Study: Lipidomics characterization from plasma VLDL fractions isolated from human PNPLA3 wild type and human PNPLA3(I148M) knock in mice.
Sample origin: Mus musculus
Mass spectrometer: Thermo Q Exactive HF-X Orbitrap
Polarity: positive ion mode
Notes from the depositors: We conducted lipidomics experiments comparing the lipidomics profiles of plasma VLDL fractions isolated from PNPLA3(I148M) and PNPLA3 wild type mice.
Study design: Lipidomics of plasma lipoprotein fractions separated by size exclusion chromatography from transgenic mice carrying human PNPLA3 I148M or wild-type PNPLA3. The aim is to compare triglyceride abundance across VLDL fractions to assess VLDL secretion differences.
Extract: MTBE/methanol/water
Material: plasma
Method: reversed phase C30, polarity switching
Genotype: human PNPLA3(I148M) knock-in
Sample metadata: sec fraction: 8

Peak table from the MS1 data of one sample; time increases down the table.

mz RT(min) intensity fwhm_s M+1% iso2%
353.3243 13.24 1.5e5 9 - -
339.0513 13.24 1.5e5 17 - -
302.3054 13.26 1.6e5 60 - -
708.4952 13.27 2.9e5 12 - -
859.7606 13.27 2.1e5 13 - -
341.1933 13.27 2.1e5 78 - -
751.6348 13.27 1.7e5 3 - -
295.2129 13.27 1.6e5 69 - -
689.6441 13.27 1.4e5 35 - -
280.1761 13.27 1.3e5 11 - -
338.2174 13.27 1.3e5 14 - -
747.5656 13.27 1.3e5 37 - -
743.6767 13.29 3.1e5 14 - -
770.6906 13.29 2.5e5 14 - -
753.4411 13.29 2.1e5 6 - -
291.2537 13.29 1.7e5 75 - -
302.2337 13.29 1.4e5 19 - -
735.6380 13.30 2.2e5 13 - -
266.1475 13.30 1.5e5 20 - -
546.2856 13.31 1.2e5 10 - -
713.6557 13.33 2.7e5 15 49 -
224.8405 13.33 1.7e5 14 - -
323.1826 13.33 1.6e5 77 - -
645.4985 13.33 1.5e5 24 - -
335.2193 13.33 1.4e5 25 - -
212.1757 13.33 1.3e5 12 - -
246.2428 13.33 1.2e5 112 - -
430.3642 13.33 1.1e5 10 - -
330.0314 13.33 1.1e5 55 - -
292.0145 13.33 1.0e5 11 - -
226.1676 13.33 1.0e5 9 - -
219.0859 13.33 1.0e5 10 - -
227.2116 13.33 9.7e4 13 - -
297.2034 13.34 1.6e5 381 - -
215.1756 13.34 1.4e5 26 - -
214.1802 13.34 1.4e5 102 - -
235.1916 13.34 1.3e5 10 - -
270.1559 13.34 1.2e5 8 - -
311.2557 13.36 1.5e5 101 - -
275.2774 13.36 1.3e5 10 - -
331.2091 13.36 1.2e5 35 - -
240.1900 13.36 1.1e5 20 - -
239.1044 13.36 9.0e4 8 - -
283.1876 13.38 1.5e5 77 - -
256.1908 13.38 1.2e5 36 - -
248.1868 13.38 1.0e5 7 - -
274.2015 13.39 1.7e5 245 - -
203.1504 13.39 1.4e5 203 - -
258.1562 13.39 1.3e5 77 - -
536.6136 13.39 1.3e5 9 - -
222.1348 13.39 1.3e5 103 - -
595.5235 13.39 1.1e5 29 - -
381.3408 13.39 1.0e5 14 - -
506.5132 13.39 1.0e5 24 - -
344.0471 13.39 9.8e4 7 - -
229.1914 13.39 8.5e4 5 - -
269.1607 13.41 1.4e5 72 - -
364.3054 13.41 1.1e5 11 - -
335.2554 13.41 1.1e5 18 - -
563.5342 13.41 1.0e5 10 - -
241.0956 13.41 1.0e5 10 - -
340.3324 13.41 9.9e4 7 - -
281.1601 13.41 9.7e4 12 - -
1073.3083 13.41 9.4e4 5 - -
409.1986 13.41 8.8e4 7 - -
240.1706 13.42 9.5e4 8 - -
343.0450 13.42 8.5e4 8 - -
245.1361 13.44 9.6e4 11 - -
337.1604 13.47 1.1e5 15 - -
293.2088 13.47 1.0e5 31 - -
496.3851 13.48 1.2e5 38 - -
251.1254 13.48 1.2e5 61 - -
266.1386 13.48 1.1e5 15 - -
567.4926 13.48 1.1e5 7 - -
263.1496 13.48 9.0e4 20 - -
668.6181 13.50 2.3e5 17 - -
568.5673 13.50 1.1e5 10 - -
343.2458 13.50 9.6e4 9 - -
249.1463 13.50 9.3e4 12 - -
245.1610 13.50 8.6e4 8 - -
273.1560 13.50 8.6e4 6 - -
313.1620 13.51 1.4e5 45 - -
786.6855 13.51 9.7e4 8 - -
293.2700 13.53 1.0e5 4 - -
235.1916 13.53 1.0e5 12 - -
313.2352 13.53 9.0e4 8 - -
313.9963 13.53 8.6e4 7 - -
710.5614 13.54 2.0e5 7 - -
271.1766 13.54 1.2e5 34 - -
282.1176 13.54 1.1e5 7 - -
653.5702 13.56 2.0e5 8 - -
733.5492 13.56 2.0e5 10 - -
219.0858 13.56 1.1e5 13 - -
353.2298 13.56 1.1e5 15 - -
309.1305 13.57 1.5e5 34 - -
210.0987 13.57 9.0e4 13 - -
759.6740 13.57 8.5e4 8 - -
476.3071 13.59 9.3e4 6 - -
243.0196 13.60 1.0e5 5 - -
353.1934 13.60 9.6e4 9 - -
248.1870 13.60 8.9e4 6 - -
365.1927 13.60 8.6e4 14 - -
780.6353 13.62 3.1e5 16 - -
277.2020 13.62 1.1e5 37 - -
430.3643 13.62 9.9e4 12 - -
238.1662 13.62 9.7e4 12 - -
229.1047 13.63 1.1e5 45 - -
204.1241 13.63 1.0e5 12 - -
541.4510 13.65 1.7e5 114 - -
393.3347 13.65 1.2e5 21 - -
567.4926 13.65 1.0e5 5 - -
270.1560 13.65 1.0e5 15 - -
239.0802 13.65 9.4e4 12 - -
781.6384 13.66 1.4e5 17 - -
344.0471 13.66 1.1e5 29 - -
378.3214 13.66 1.1e5 12 - -
311.1446 13.66 9.9e4 9 - -
278.1601 13.66 9.8e4 8 - -
241.0697 13.68 1.3e5 102 - -
318.3003 13.68 1.1e5 27 - -
266.1385 13.68 1.1e5 39 - -
264.1812 13.68 9.4e4 13 - -
432.2384 13.69 1.2e5 36 - -
356.9094 13.71 1.4e5 158 - -
268.1022 13.71 1.1e5 49 - -
328.2846 13.71 8.8e4 11 - -
263.1867 13.72 9.5e4 4 - -
212.1758 13.72 8.5e4 6 - -
216.1457 13.74 1.3e5 71 - -
770.6895 13.74 9.0e4 5 - -
265.1773 13.74 8.8e4 14 - -
253.1775 13.75 8.6e4 11 - -
221.1013 13.76 1.1e5 27 - -
682.4873 13.76 9.4e4 9 - -
339.0516 13.79 1.3e5 19 - -
294.2278 13.79 1.0e5 32 - -
240.1899 13.79 1.0e5 9 - -
329.0292 13.79 9.9e4 27 - -
296.1709 13.79 8.6e4 12 - -
241.1546 13.81 8.8e4 9 - -
476.3069 13.82 1.0e5 17 - -
281.2335 13.82 1.0e5 15 - -
235.1915 13.82 8.8e4 10 - -
288.2176 13.82 8.4e4 6 - -
393.3346 13.84 1.2e5 45 - -
760.5789 13.84 1.2e5 29 - -
704.5216 13.84 1.1e5 10 - -
270.1559 13.84 1.1e5 40 - -
263.1866 13.84 1.1e5 15 - -
219.0859 13.84 1.0e5 40 - -
424.8969 13.84 8.7e4 10 - -
487.3609 13.84 8.7e4 9 - -
381.3404 13.86 1.2e5 14 - -
353.2297 13.86 1.1e5 16 - -
210.0985 13.86 1.0e5 8 - -
365.1925 13.86 1.0e5 10 - -
248.0453 13.86 9.2e4 14 - -
343.2458 13.86 8.8e4 14 - -
801.7206 13.87 2.0e5 14 - -
309.2034 13.87 1.3e5 75 - -
983.8737 13.87 9.5e4 9 - -
245.1608 13.87 8.9e4 8 - -
288.9219 13.88 2.4e5 140 - -
248.1867 13.88 9.3e4 4 - -
240.1705 13.90 1.1e5 16 - -
494.4764 13.90 8.6e4 11 - -
372.2800 13.91 1.2e5 12 - -
275.2775 13.91 1.2e5 32 - -
238.1661 13.91 1.1e5 11 - -
293.1970 13.91 1.0e5 18 - -
302.2338 13.93 9.9e4 31 - -
263.1495 13.94 8.8e4 6 - -
770.6902 13.96 9.8e4 12 - -
262.2376 13.96 9.6e4 10 - -
240.1900 13.97 1.1e5 22 - -
834.6108 13.99 9.4e4 5 - -
287.1829 13.99 8.8e4 8 - -
293.2087 14.00 1.4e5 117 - -
518.5147 14.02 1.2e5 28 - -
341.1573 14.02 1.2e5 7 - -
249.1462 14.02 9.0e4 5 - -
325.1982 14.03 1.8e5 328 - -
353.1932 14.03 9.0e4 5 - -
734.5703 14.05 1.6e5 12 - -
295.2244 14.05 1.4e5 61 - -
339.2139 14.05 1.3e5 67 - -
691.5992 14.05 1.3e5 12 - -
604.5516 14.05 1.2e5 19 - -
224.8378 14.05 9.2e4 11 - -
738.5885 14.05 8.9e4 5 - -
217.1197 14.05 8.8e4 21 - -
629.5034 14.06 1.1e5 76 - -
211.1692 14.06 9.1e4 8 - -
204.1240 14.08 9.1e4 25 - -
307.1879 14.08 9.1e4 6 - -
266.1476 14.09 1.2e5 38 - -
327.2019 14.09 9.6e4 12 - -
227.2118 14.09 9.2e4 13 - -
340.3323 14.12 1.1e5 39 - -
551.2408 14.12 1.0e5 59 - -
